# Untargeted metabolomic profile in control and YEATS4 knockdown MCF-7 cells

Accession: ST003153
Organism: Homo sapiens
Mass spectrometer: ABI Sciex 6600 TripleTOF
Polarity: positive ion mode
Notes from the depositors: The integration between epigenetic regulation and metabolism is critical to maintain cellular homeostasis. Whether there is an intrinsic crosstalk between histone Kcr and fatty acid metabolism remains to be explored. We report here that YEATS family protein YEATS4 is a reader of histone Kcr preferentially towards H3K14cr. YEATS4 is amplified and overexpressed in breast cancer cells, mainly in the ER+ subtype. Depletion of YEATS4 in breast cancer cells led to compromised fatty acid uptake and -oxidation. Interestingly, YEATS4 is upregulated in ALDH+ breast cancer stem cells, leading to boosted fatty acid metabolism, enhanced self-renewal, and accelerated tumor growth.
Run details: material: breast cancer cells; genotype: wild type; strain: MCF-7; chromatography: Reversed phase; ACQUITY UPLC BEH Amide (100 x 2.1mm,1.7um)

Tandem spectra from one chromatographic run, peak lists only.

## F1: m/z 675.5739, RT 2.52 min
# mass	intensity (%)
184.080	100
675.567	11
657.564	2
71.074	1
104.111	1

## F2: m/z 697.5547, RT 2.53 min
# mass	intensity (%)
697.562	100
638.492	63
184.080	33
514.480	17
675.582	17
86.098	14
203.082	7
649.681	7
188.154	3
195.011	3
198.201	3
210.968	3
225.809	3
228.287	3
232.204	3
237.766	3
245.244	3
255.154	3
263.995	3
266.756	3
267.073	3
269.163	3
335.711	3
345.340	3
351.873	3
356.226	3
361.067	3
362.297	3
369.128	3
370.069	3
381.851	3
387.371	3
388.994	3
389.377	3
392.968	3
394.784	3

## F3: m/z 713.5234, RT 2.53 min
# mass	intensity (%)
697.551	100
654.447	80
184.080	60
572.503	60
100.863	40
638.496	40
678.021	40
149.162	20
155.182	20
159.974	20
193.991	20
194.791	20
201.164	20
240.110	20
242.901	20
247.793	20
289.053	20
296.808	20
379.956	20
392.177	20
395.060	20
397.138	20
399.390	20
400.368	20
488.726	20
489.379	20
496.568	20
500.578	20
506.539	20
508.147	20
530.442	20
557.647	20
560.019	20
580.663	20
600.598	20
637.796	20

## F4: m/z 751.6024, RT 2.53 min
# mass	intensity (%)
751.608	100
692.526	21
184.078	8
313.013	8
573.954	8
618.785	8
693.107	8
713.531	8
204.854	4
215.150	4
258.096	4
270.816	4
273.308	4
276.143	4
294.869	4
296.842	4
297.241	4
298.277	4
300.244	4
324.393	4
329.261	4
330.297	4
339.356	4
340.040	4
341.802	4
365.036	4
394.423	4
403.911	4
413.248	4
416.360	4
423.395	4
425.871	4
442.273	4
443.755	4
447.222	4
451.029	4

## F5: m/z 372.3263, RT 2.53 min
# mass	intensity (%)
85.032	100
372.329	18
60.083	7
313.251	5
144.105	3
211.215	2
71.086	1

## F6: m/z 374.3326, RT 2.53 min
# mass	intensity (%)
85.030	100
372.332	39
374.336	19
313.254	14
86.032	14
87.033	8
60.082	5
136.066	5
144.107	5
211.215	5
223.015	5
110.982	4
315.267	4
57.033	3
95.089	3
111.126	3
157.086	3
229.232	3
283.028	3
314.249	3
58.039	1
59.046	1
61.087	1
72.093	1
81.074	1
84.079	1
97.103	1
109.102	1
130.007	1
145.087	1
150.988	1
152.977	1
185.915	1
193.186	1
193.938	1
195.156	1

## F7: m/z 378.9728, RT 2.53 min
# mass	intensity (%)
136.066	100
208.945	100
210.935	100
374.338	100
85.032	67
150.993	67
177.073	67
223.015	67
236.850	67
65.939	33
86.034	33
87.035	33
98.976	33
110.976	33
113.066	33
146.108	33
147.136	33
160.965	33
171.002	33
183.958	33
195.012	33
209.956	33
226.955	33
231.990	33
244.116	33
244.971	33
245.955	33
267.073	33
280.021	33
283.049	33
283.740	33
297.976	33
305.013	33
365.771	33
250.190	29
252.259	29

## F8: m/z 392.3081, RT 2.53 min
# mass	intensity (%)
44.050	100
85.030	18
105.074	9
107.092	9
119.085	9
125.101	9
149.031	9
150.029	9
156.081	9
158.065	9
283.030	9
392.307	9
43.055	4
57.072	4
58.066	4
60.064	4
67.052	4
69.069	4
93.073	4
95.100	4
103.064	4
110.076	4
136.071	4
138.815	4
142.031	4
144.104	4
145.162	4
155.082	4
162.952	4
166.069	4
184.072	4
201.154	4
212.137	4
221.749	4
234.073	4
253.739	4

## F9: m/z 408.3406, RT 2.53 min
# mass	intensity (%)
408.337	100
86.098	56
184.081	25
125.002	24
60.082	7
166.067	5
136.061	3
253.126	3
267.082	3
44.049	1
56.040	1
71.087	1
81.052	1
85.034	1
89.061	1
112.891	1
113.037	1
121.963	1
150.029	1
180.107	1
182.812	1
212.784	1
218.222	1
291.068	1
318.040	1
363.289	1
380.904	1
390.106	1
391.139	1
404.151	1
58.066	1
318.376	1
319.076	1
319.865	1
320.670	1
320.785	1

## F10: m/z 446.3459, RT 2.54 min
# mass	intensity (%)
446.340	100
85.032	59
408.331	52
119.085	27
60.081	20
133.103	20
184.087	20
79.055	14
81.071	14
86.100	14
93.074	14
95.088	14
121.098	14
125.002	14
131.089	14
149.139	14
161.136	14
40.962	7
57.031	7
67.061	7
67.882	7
69.070	7
83.089	7
96.926	7
98.990	7
105.067	7
107.098	7
109.070	7
136.071	7
141.048	7
144.109	7
147.092	7
157.059	7
159.119	7
163.115	7
166.069	7

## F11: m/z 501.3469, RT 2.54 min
# mass	intensity (%)
122.075	100
380.270	30
446.342	18
81.048	7
111.875	7
126.044	7
368.165	7
439.183	7
52.027	4
85.025	4
128.004	4
199.100	4
219.162	4
227.962	4
229.914	4
290.072	4
317.168	4
322.252	4
346.986	4
351.098	4
386.931	4
413.168	4
428.074	4
455.729	4
456.050	4
457.203	4
483.220	4
484.160	4
496.517	4
91.076	3
93.070	3
381.233	3
384.131	3
385.186	3
387.413	3
389.376	3

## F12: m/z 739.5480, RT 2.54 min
# mass	intensity (%)
739.546	100
508.406	62
680.466	44
556.476	7
598.519	7
104.114	4
162.959	4
240.114	4
267.071	4
596.709	4
660.261	4
723.570	4
737.239	4
164.904	2
166.070	2
184.072	2
247.048	2
276.082	2
350.888	2
354.824	2
365.965	2
385.291	2
385.708	2
402.353	2
408.417	2
408.766	2
411.136	2
411.818	2
418.438	2
429.250	2
429.902	2
440.185	2
441.333	2
444.228	2
466.982	2
467.748	2

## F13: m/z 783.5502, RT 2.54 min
# mass	intensity (%)
725.582	100
723.570	21
184.083	19
739.534	12
666.516	10
680.470	8
86.096	4
185.080	4
542.514	4
664.493	4
724.530	4
177.070	2
225.138	2
238.254	2
247.790	2
248.782	2
249.874	2
252.219	2
252.943	2
260.288	2
262.064	2
267.061	2
273.821	2
280.746	2
284.747	2
296.222	2
407.752	2
409.292	2
468.886	2
632.278	2
642.496	2
647.354	2
647.557	2
648.212	2
652.394	2
655.053	2

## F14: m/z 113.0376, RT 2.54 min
# mass	intensity (%)
70.030	100
96.008	65
42.036	28
68.015	19
40.019	18
113.040	18
43.019	14
53.004	14
95.029	11
44.013	7
80.051	7
52.021	4
54.033	4
67.033	4
68.997	4
77.036	4
80.973	4
83.110	4
84.887	4
49.988	3
55.955	3
57.905	3
63.885	3
72.057	3
78.035	3
82.075	3
82.940	3
84.046	3
85.884	3
87.012	3
88.998	3
91.884	3
92.099	3
96.861	3
97.131	3
99.123	3

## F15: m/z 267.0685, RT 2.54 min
# mass	intensity (%)
70.030	100
98.990	100
96.016	50
122.059	50
136.071	50
137.074	50
147.955	50
149.100	50
189.173	50
194.103	50
212.876	50
215.012	50
223.988	50
258.277	50
44.045	43
46.066	43
46.951	43
162.065	43
164.904	43
165.101	43
166.041	43
168.805	43
169.123	43
176.065	43
177.032	43
177.989	43
178.973	43
179.927	43
180.063	43
185.222	43
185.938	43
188.134	43
191.163	43
193.062	43
197.013	43
202.175	43

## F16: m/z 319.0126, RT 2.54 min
# mass	intensity (%)
150.985	100
110.982	75
98.979	50
136.066	50
157.054	50
211.010	50
77.893	25
81.077	25
109.089	25
137.046	25
150.136	25
157.957	25
194.083	25
196.207	25
196.942	25
204.000	25
216.763	25
223.021	25
275.055	25
198.201	21
198.894	21
199.120	21
199.249	21
200.097	21
202.245	21
204.971	21
207.008	21
209.047	21
214.983	21
216.153	21
217.005	21
223.939	21
224.101	21
225.007	21
226.035	21
227.103	21

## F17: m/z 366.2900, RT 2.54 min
# mass	intensity (%)
44.052	100
110.974	25
198.114	25
219.068	25
221.866	25
248.096	25
253.150	25
260.214	25
279.093	25
293.201	25
319.146	25
335.414	25
349.092	25
235.015	21
236.299	21
238.204	21
238.764	21
241.019	21
247.081	21
247.313	21
250.199	21
252.268	21
259.027	21
260.964	21
263.217	21
264.169	21
265.264	21
265.901	21
269.160	21
275.125	21
276.189	21
277.705	21
278.973	21
282.054	21
285.100	21
286.761	21

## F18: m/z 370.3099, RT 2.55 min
# mass	intensity (%)
85.030	100
370.309	18
60.083	10
311.232	7
144.102	3
209.197	2
109.107	2
121.105	2
55.055	1
69.072	1
81.072	1
83.090	1
97.065	1
135.116	1
191.190	1

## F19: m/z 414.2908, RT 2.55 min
# mass	intensity (%)
85.030	100
136.066	20
371.248	17
60.082	16
355.295	15
279.100	14
370.311	13
95.088	7
311.235	5
81.074	3
144.111	3
209.193	3
253.262	3
57.036	2
109.102	2
120.968	2
235.248	2
59.902	1
60.899	1
69.069	1
83.091	1
86.034	1
97.105	1
111.126	1
119.039	1
123.111	1
137.133	1
139.157	1
151.157	1
165.168	1
201.054	1
204.934	1
271.278	1

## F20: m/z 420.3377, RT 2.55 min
# mass	intensity (%)
420.340	100
184.081	55
414.371	53
125.003	41
85.033	28
86.099	28
60.083	21
279.107	21
71.092	14
136.072	14
157.056	14
371.237	14
57.073	7
96.922	7
112.899	7
129.017	7
137.051	7
145.821	7
166.061	7
169.917	7
173.122	7
210.945	7
250.977	7
271.269	7
280.788	7
305.016	7
322.936	7
341.036	7
343.060	7
355.303	7
417.111	7
260.041	6
261.244	6
263.979	6
265.040	6
265.960	6

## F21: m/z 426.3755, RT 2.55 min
# mass	intensity (%)
85.030	100
426.378	92
60.082	10
367.297	5
144.105	3
265.262	2
95.086	2
247.249	2
297.212	2
283.207	1
255.169	1
121.103	1
311.235	1
109.104	1

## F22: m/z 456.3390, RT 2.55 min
# mass	intensity (%)
426.372	100
85.029	28
397.264	19
367.294	7
60.082	4
86.102	3
144.102	3
265.262	3
311.232	3
121.105	2
137.138	2
149.134	2
241.150	2
247.255	2
255.174	2
283.205	2
297.219	2

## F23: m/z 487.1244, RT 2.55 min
# mass	intensity (%)
397.258	100
60.045	50
102.092	50
151.059	50
185.048	50
339.071	50
384.097	50
456.341	50
56.948	25
99.060	25
135.143	25
136.069	25
140.022	25
155.033	25
157.087	25
167.030	25
183.023	25
196.085	25
213.022	25
217.020	25
228.038	25
243.055	25
243.995	25
258.060	25
259.136	25
295.098	25
311.059	25
329.128	25
340.359	25
378.406	25
386.857	25
318.316	21
318.940	21
324.939	21
325.938	21
360.928	21

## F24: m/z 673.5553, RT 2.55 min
# mass	intensity (%)
184.081	100
86.100	6
47.962	3
71.050	3
104.964	3
143.115	3
146.003	3
153.849	3
161.854	3
186.782	3
242.078	3
242.877	3
267.068	3
274.857	3
294.811	3
339.063	3
359.258	3
384.086	3
475.319	3
487.273	3
554.862	3
560.634	3
566.051	3
597.265	3
610.311	3
614.436	3
664.135	3
439.001	3
439.702	3
442.305	3
513.760	3
515.405	3
516.365	3
518.210	3
521.356	3
521.603	3

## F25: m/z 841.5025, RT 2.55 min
# mass	intensity (%)
725.586	100
841.506	60
184.083	40
294.328	40
723.589	40
183.048	20
183.853	20
351.333	20
383.074	20
419.836	20
520.525	20
521.574	20
527.975	20
549.568	20
648.470	20
661.244	20
666.487	20
673.530	20
726.571	20
764.911	20
781.531	20
782.597	20
805.557	20
823.559	20
581.574	17
583.124	17
583.494	17
584.390	17
586.471	17
589.494	17
591.372	17
593.277	17
593.849	17
594.819	17
597.787	17
597.901	17

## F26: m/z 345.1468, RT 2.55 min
# mass	intensity (%)
136.064	100
210.087	34
85.029	10
214.063	10
242.245	10
46.054	5
67.888	5
88.045	5
94.021	5
111.841	5
144.908	5
172.800	5
226.189	5
241.246	5
248.027	5
253.243	5
279.284	5
285.906	5
315.260	5
316.011	5
328.104	5
336.912	5
239.962	4
240.248	4
240.936	4
247.125	4
251.064	4
251.256	4
252.997	4
253.930	4
254.822	4
255.877	4
257.036	4
265.296	4
269.723	4
272.124	4

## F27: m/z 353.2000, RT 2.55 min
# mass	intensity (%)
275.221	100
69.072	17
136.067	17
336.344	17
72.082	8
95.924	8
147.187	8
162.135	8
189.827	8
210.095	8
210.982	8
215.097	8
249.166	8
250.126	8
298.374	8
336.087	8
48.967	7
228.913	7
230.151	7
231.017	7
236.200	7
237.221	7
239.201	7
243.972	7
246.044	7
247.853	7
248.747	7
258.166	7
259.140	7
259.833	7
260.105	7
263.096	7
266.116	7
266.889	7
268.145	7
269.998	7

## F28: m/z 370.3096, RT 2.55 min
# mass	intensity (%)
85.032	100
60.082	8
311.235	5
209.196	4
191.189	2
144.106	2
69.072	2
135.125	2
57.034	1
121.106	1
83.086	1
93.072	1
95.089	1
99.084	1
109.110	1
139.120	1
157.051	1
227.133	1
241.152	1
269.186	1

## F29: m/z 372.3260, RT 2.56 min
# mass	intensity (%)
85.030	100
372.327	17
60.081	8
313.252	5
144.107	4
211.213	3
95.087	1

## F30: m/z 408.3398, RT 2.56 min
# mass	intensity (%)
408.343	100
86.100	43
125.004	40
184.078	36
60.081	12
372.327	12
85.029	10
166.065	2
71.073	2
313.244	2
98.988	1
144.104	1
45.036	1
57.074	1
80.977	1
104.111	1
211.213	1
229.230	1

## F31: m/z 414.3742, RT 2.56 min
# mass	intensity (%)
85.030	100
414.375	63
408.343	20
355.298	14
279.105	10
136.064	6
60.082	6
184.082	6
371.246	6
124.999	4
253.260	4
144.104	3
69.074	2
81.072	2
83.087	2
86.099	2
95.088	2
109.104	2
235.253	2
271.267	2

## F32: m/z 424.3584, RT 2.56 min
# mass	intensity (%)
85.030	100
424.353	91
414.372	17
60.083	17
97.101	12
69.069	6
86.098	6
144.107	6
55.053	5
83.091	5
95.089	5
107.087	5
175.153	5
245.235	5
80.953	3
81.068	3
109.108	3
111.120	3
123.122	3
125.002	3
157.054	3
241.150	3
255.165	3
263.249	3
279.103	3
355.285	3
365.288	3
127.007	2
133.087	2
135.115	2
136.071	2
137.130	2
147.126	2
151.116	2
153.132	2
181.089	2

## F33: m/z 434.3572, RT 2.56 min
# mass	intensity (%)
434.358	100
125.002	17
184.080	15
86.098	14
60.082	3
166.069	1
71.074	1
424.361	1
98.985	1

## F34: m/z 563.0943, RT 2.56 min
# mass	intensity (%)
434.355	100
125.004	10
184.076	8
86.099	3
319.014	3
395.060	3
527.104	3
60.083	1
166.076	1
283.037	1

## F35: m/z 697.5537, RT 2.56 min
# mass	intensity (%)
697.551	100
638.471	45
395.077	10
514.481	10
133.092	5
184.076	5
298.306	5
355.227	5
413.285	5
416.942	5
513.385	5
527.101	5
614.109	5
439.723	4
443.219	4
467.263	4
486.526	4
487.844	4
488.686	4
490.860	4
492.480	4
492.983	4
493.660	4
497.809	4
497.997	4
501.009	4
504.984	4
506.697	4
506.802	4
509.716	4
510.504	4
511.593	4
513.531	4
517.091	4
518.626	4
520.606	4

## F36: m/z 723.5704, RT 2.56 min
# mass	intensity (%)
723.575	100
664.490	38
540.504	10
697.562	7
86.100	5
638.478	5
53.896	2
66.948	2
177.115	2
184.093	2
193.100	2
268.126	2
345.011	2
416.274	2
488.363	2
585.550	2
600.282	2
654.227	2
681.894	2
721.304	2
511.822	1
512.239	1
513.990	1
514.490	1
520.529	1
522.230	1
523.789	1
525.079	1
526.149	1
526.455	1
527.998	1
529.284	1
532.795	1
535.533	1
537.505	1
538.708	1

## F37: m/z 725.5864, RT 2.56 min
# mass	intensity (%)
725.576	100
666.510	39
723.571	36
664.498	8
542.505	6
184.086	3
338.953	3
479.299	3
86.096	2
292.968	2
345.016	2
349.988	2
375.180	2
431.700	2
454.998	2
456.174	2
609.337	2
618.289	2
665.487	2
666.702	2
678.991	2
722.981	2
723.291	2
526.081	1
528.751	1
532.399	1
534.590	1
535.276	1
536.460	1
538.425	1
538.842	1
539.893	1
540.488	1
546.562	1
555.403	1
562.110	1

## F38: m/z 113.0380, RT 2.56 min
# mass	intensity (%)
96.011	100
70.030	96
40.020	28
42.035	17
68.014	14
113.039	12
43.019	12
53.004	7
44.014	4
67.030	4
81.059	4
95.030	4
52.020	1
69.012	1
71.032	1
80.051	1
47.035	1
48.065	1
48.913	1
51.904	1
54.001	1
55.016	1
58.005	1
71.966	1
74.902	1
76.000	1
77.040	1
78.077	1
78.874	1
82.019	1
83.054	1
85.067	1
96.906	1
97.133	1
98.852	1
110.147	1

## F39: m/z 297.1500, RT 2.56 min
# mass	intensity (%)
123.083	100
144.052	30
238.107	22
122.075	18
120.086	15
124.094	15
60.045	7
70.030	7
96.008	7
154.048	7
205.122	7
67.032	4
81.050	4
107.060	4
117.038	4
121.031	4
126.033	4
133.060	4
136.062	4
153.066	4
174.059	4
176.091	4
181.117	4
208.201	4
214.907	4
219.046	4
234.297	4
257.814	4
280.118	4
291.176	4
207.921	3
210.199	3
211.084	3
213.835	3
216.815	3
218.144	3

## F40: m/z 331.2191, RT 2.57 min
# mass	intensity (%)
210.191	100
268.184	94
286.195	41
251.156	29
314.190	25
97.013	23
95.085	12
331.214	10
132.018	9
225.136	9
81.071	9
137.045	8
76.022	7
285.214	7
107.085	6
151.062	6
173.142	6
240.184	6
86.008	6
149.136	5
67.054	5
93.071	5
163.155	5
234.200	5
109.105	5
175.153	5
121.105	5
116.056	4
113.042	4
191.150	4
87.030	4
122.031	4
133.102	4
236.207	4
69.070	4
223.160	4
